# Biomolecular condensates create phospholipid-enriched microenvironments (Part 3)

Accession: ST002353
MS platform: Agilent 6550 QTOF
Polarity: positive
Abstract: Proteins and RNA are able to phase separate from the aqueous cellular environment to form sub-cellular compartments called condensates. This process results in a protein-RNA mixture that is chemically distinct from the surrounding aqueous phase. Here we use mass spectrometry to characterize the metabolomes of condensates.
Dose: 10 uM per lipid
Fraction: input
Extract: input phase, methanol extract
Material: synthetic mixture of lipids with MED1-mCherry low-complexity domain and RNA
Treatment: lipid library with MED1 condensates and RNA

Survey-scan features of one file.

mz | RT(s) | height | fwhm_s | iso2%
386.326 | 98 | 3.7e4 | 10 | -
396.332 | 98 | 3.3e4 | 5 | -
254.050 | 98 | 3.1e4 | 5 | -
272.222 | 98 | 2.6e4 | 12 | -
309.208 | 98 | 2.4e4 | 7 | -
295.225 | 98 | 2.4e4 | 5 | -
407.337 | 98 | 2.3e4 | 4 | -
307.201 | 98 | 2.2e4 | 8 | -
239.161 | 98 | 2.2e4 | 27 | -
384.310 | 98 | 2.1e4 | 9 | -
343.188 | 98 | 2.1e4 | 4 | -
285.206 | 98 | 2.0e4 | 7 | -
97.064 | 98 | 1.9e4 | 9 | -
283.226 | 98 | 1.9e4 | 9 | -
213.149 | 98 | 1.7e4 | 9 | -
267.159 | 98 | 1.7e4 | 9 | -
314.269 | 98 | 1.6e4 | 7 | -
332.183 | 98 | 1.6e4 | 7 | -
236.128 | 98 | 1.6e4 | 7 | -
121.100 | 98 | 1.6e4 | 9 | -
267.196 | 98 | 1.6e4 | 7 | -
313.162 | 98 | 1.5e4 | 5 | -
325.275 | 98 | 1.5e4 | 7 | -
137.095 | 98 | 1.5e4 | 7 | -
323.185 | 98 | 1.4e4 | 7 | -
342.227 | 98 | 1.4e4 | 7 | -
264.195 | 98 | 1.3e4 | 6 | -
215.127 | 98 | 1.3e4 | 7 | -
312.254 | 98 | 1.3e4 | 7 | -
236.164 | 98 | 1.3e4 | 9 | -
227.128 | 98 | 1.3e4 | 7 | -
111.044 | 98 | 1.3e4 | 6 | -
280.190 | 98 | 1.3e4 | 8 | -
388.340 | 98 | 1.3e4 | 6 | -
285.241 | 98 | 1.3e4 | 7 | -
408.056 | 98 | 1.2e4 | 5 | -
121.051 | 98 | 1.2e4 | 9 | -
387.323 | 98 | 1.1e4 | 6 | -
304.177 | 98 | 1.1e4 | 4 | -
223.133 | 98 | 1.1e4 | 4 | -
